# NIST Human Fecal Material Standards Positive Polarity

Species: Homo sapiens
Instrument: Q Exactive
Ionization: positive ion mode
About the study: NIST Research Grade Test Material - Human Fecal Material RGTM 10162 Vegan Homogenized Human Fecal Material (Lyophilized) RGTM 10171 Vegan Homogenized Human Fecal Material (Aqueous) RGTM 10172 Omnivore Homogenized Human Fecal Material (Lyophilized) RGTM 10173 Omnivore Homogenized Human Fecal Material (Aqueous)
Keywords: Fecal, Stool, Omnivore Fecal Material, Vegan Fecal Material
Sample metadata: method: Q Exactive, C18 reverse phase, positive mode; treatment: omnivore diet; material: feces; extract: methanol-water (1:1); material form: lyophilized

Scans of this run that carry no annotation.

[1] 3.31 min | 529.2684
70.066:3 86.097:5 166.087:2 180.090:2 180.102:12 202.085:4 224.047:2 224.080:9 239.103:100 240.107:10 303.171:3 327.158:2 386.172:4

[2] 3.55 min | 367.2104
55.055:3 81.034:3 81.070:4 83.086:2 84.081:3 86.097:3 91.054:2 93.070:3 95.086:3 99.081:2 105.070:3 107.050:3 109.102:2 119.086:3 121.102:3 125.097:2 126.092:3 131.086:2 157.102:2 180.103:3 201.129:2 269.191:3 285.186:4 287.201:3 331.191:2 349.200:5 351.216:3 367.210:100

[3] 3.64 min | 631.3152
132.042:17 146.058:6 147.066:3 166.087:3 180.103:9 184.074:2 191.056:3 202.085:56 203.088:7 204.064:29 205.072:9 206.080:5 281.163:2 299.140:7 300.143:2 325.153:22 326.157:4 327.133:5 327.169:3 328.136:4 329.148:100 329.185:6 330.152:17 331.164:6 343.129:4

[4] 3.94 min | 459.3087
69.070:6 81.034:4 81.070:9 83.049:4 83.086:7 84.081:4 87.044:5 93.070:6 95.049:9 95.086:11 97.065:5 99.081:5 107.086:8 109.102:4 121.102:10 126.092:5 133.102:10 135.081:4 135.117:5 145.102:4 147.117:5 149.097:7 149.133:4 157.102:5 159.117:7 180.103:10 203.143:5 459.309:100

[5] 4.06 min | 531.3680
81.034:7 81.070:11 83.086:9 84.081:7 93.070:12 95.086:20 107.086:24 109.065:6 109.102:13 119.086:14 121.102:10 123.081:7 131.086:8 133.102:12 149.096:9 167.890:7 180.102:14 187.859:8 209.115:9 225.834:7 233.973:7 295.328:8 315.233:8 323.887:9 333.777:8 399.325:10 417.336:8 531.367:100

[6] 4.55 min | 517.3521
50.938:5 63.078:5 79.055:6 81.070:17 81.881:5 84.081:6 89.060:7 93.070:11 95.086:12 97.062:6 107.086:9 121.102:7 126.978:6 133.102:14 144.103:15 149.097:8 159.118:8 161.133:9 203.094:5 262.254:7 508.072:7 517.353:100

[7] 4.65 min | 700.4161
74.951:2 83.013:2 90.923:3 129.955:3 137.961:3 145.158:3 188.235:3 193.894:4 231.012:3 277.249:3 310.142:90 311.146:22 311.220:21 312.157:4 332.225:3 335.695:3 413.267:100 414.270:39 415.274:7

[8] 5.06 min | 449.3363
54.050:5 67.055:7 81.070:9 95.086:13 96.925:5 105.070:5 119.086:7 121.101:7 123.081:5 131.086:5 133.102:5 137.046:15 149.097:6 149.133:5 151.076:5 161.133:5 163.148:6 165.092:5 168.910:5 173.133:7 254.105:5 273.220:7 308.296:8 315.192:5 320.294:6 397.311:13 446.029:5 449.336:100

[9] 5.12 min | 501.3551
81.070:6 91.889:5 95.086:7 97.065:4 109.101:4 117.045:4 118.894:3 121.065:4 130.940:4 133.102:5 135.117:7 188.032:4 232.214:4 329.209:4 337.273:10 338.276:4 362.728:4 433.256:5 485.502:4 489.540:4 501.356:100

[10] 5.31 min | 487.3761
69.070:8 79.884:4 81.070:14 83.086:5 86.915:4 91.888:6 93.070:5 95.086:11 105.070:5 107.086:5 109.102:11 119.086:8 121.102:9 127.000:5 131.086:8 133.102:5 133.140:5 187.149:5 189.128:5 259.168:5 421.294:6 487.376:100

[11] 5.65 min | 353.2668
59.061:4 67.055:3 69.070:3 80.948:4 81.070:5 83.086:2 93.070:4 95.086:5 105.070:3 113.060:3 114.067:3 120.846:3 121.102:4 135.117:5 149.133:3 154.809:3 156.902:3 165.128:6 198.000:3 198.237:3 230.141:6 262.144:3 308.901:3 309.254:3 335.167:5 335.259:5 353.267:100

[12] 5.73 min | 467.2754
81.070:2 90.977:100 151.076:9 155.011:4 191.107:2 421.270:66 422.273:19 423.278:2

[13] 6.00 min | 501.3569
50.048:1 69.070:2 80.083:1 81.070:2 85.065:1 91.889:2 95.086:2 107.086:1 109.911:1 119.086:1 121.065:1 123.117:1 125.097:1 135.081:1 149.157:1 156.159:1 189.165:1 196.963:1 218.246:1 233.041:1 277.217:3 310.790:1 334.961:1 499.198:1 501.357:100

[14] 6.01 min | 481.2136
81.070:3 95.086:3 109.102:2 165.091:44 166.095:8 205.123:3 345.238:100 346.242:20 347.246:2

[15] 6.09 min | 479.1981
81.070:2 165.091:24 205.123:2 343.223:100 344.226:22 345.240:5

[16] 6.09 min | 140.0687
56.943:4 69.045:1 70.066:2 72.938:6 74.097:51 75.100:3 81.034:1 90.948:3 91.888:2 95.060:1 96.078:1 98.072:1 98.097:1 98.962:2 111.969:2 112.967:1 113.964:23 114.089:3 116.972:7 118.968:1 121.040:1 122.072:2 123.056:2 131.975:3 140.069:100

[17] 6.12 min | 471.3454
64.978:39 77.111:1 81.070:2 91.888:2 109.102:2 112.918:1 119.953:1 121.102:1 133.102:1 158.964:2 174.018:1 200.953:29 321.277:11 322.280:2 344.723:1 405.194:1 451.659:1 471.346:100

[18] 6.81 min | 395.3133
57.071:8 72.015:5 81.070:7 85.076:12 95.086:7 103.995:5 109.102:11 133.101:8 135.118:8 147.117:17 149.133:6 161.133:9 215.180:8 244.945:5 261.258:8 361.689:6 395.314:100

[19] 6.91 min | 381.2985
67.055:5 69.070:6 81.034:6 81.070:11 83.086:5 93.070:4 95.049:12 95.086:10 97.101:4 99.056:16 109.101:8 113.060:5 123.117:5 303.269:8 362.184:5 381.298:100

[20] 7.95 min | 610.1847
59.050:3 73.047:84 91.058:81 91.888:6 149.045:27 150.044:3 167.056:30 221.085:48 222.085:5 225.043:4 239.095:39 240.096:7 268.979:7 281.052:14 281.295:3 282.051:5 282.279:6 285.010:65 286.010:16 287.008:4 299.063:40 300.063:7 310.312:4 344.978:5 355.071:100 356.071:25 357.069:8 418.997:5

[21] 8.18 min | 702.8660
59.050:6 90.977:62 91.887:7 100.993:3 105.845:3 124.128:3 135.026:3 138.864:3 158.964:59 226.952:100 227.955:5 230.797:3 284.073:3 291.931:3 294.939:8 331.100:4 340.081:4 362.928:11 395.928:4 428.741:4 492.222:3 532.021:4 541.867:3 604.793:4 659.161:3 678.617:4

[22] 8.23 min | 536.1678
73.047:24 91.058:18 119.086:2 149.045:43 150.044:3 167.056:34 168.055:4 221.085:8 223.064:6 225.043:6 239.095:8 281.052:36 282.052:7 282.280:4 283.031:5 283.049:2 299.062:100 300.063:25 301.059:6 341.018:2 344.977:12 345.977:4 359.029:6 415.038:7 416.039:3

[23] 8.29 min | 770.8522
90.977:54 158.965:52 226.952:100 227.956:3 362.927:11 430.916:4

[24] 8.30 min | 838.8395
90.977:40 158.964:51 226.952:100 227.955:4 294.939:3 362.927:12 430.915:7

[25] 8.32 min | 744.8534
64.978:60 90.977:8 158.964:6 200.953:100 226.952:8 336.928:25 404.915:4

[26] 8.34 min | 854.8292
64.978:41 74.073:4 90.977:14 91.888:19 152.140:4 158.964:11 174.954:100 182.053:4 200.953:48 226.952:15 242.941:21 304.075:5 310.929:49 352.843:5 378.918:25 508.113:4 559.810:5 577.705:5 625.491:5

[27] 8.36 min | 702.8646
90.977:55 158.964:57 226.952:100 227.955:3 294.940:3 362.928:12 430.914:3

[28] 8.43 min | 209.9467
50.911:3 62.928:3 64.016:44 64.978:100 70.066:4 80.948:4 82.027:3 84.960:20 85.963:4 90.977:15 95.924:3 117.960:16 125.987:5 126.990:4 128.020:7 136.870:3 146.030:21 150.067:3 151.040:8 183.963:4 192.103:9

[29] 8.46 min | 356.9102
64.978:12 66.051:3 90.977:100 168.920:9 220.935:71 234.815:3 288.923:35 316.050:4 343.195:3
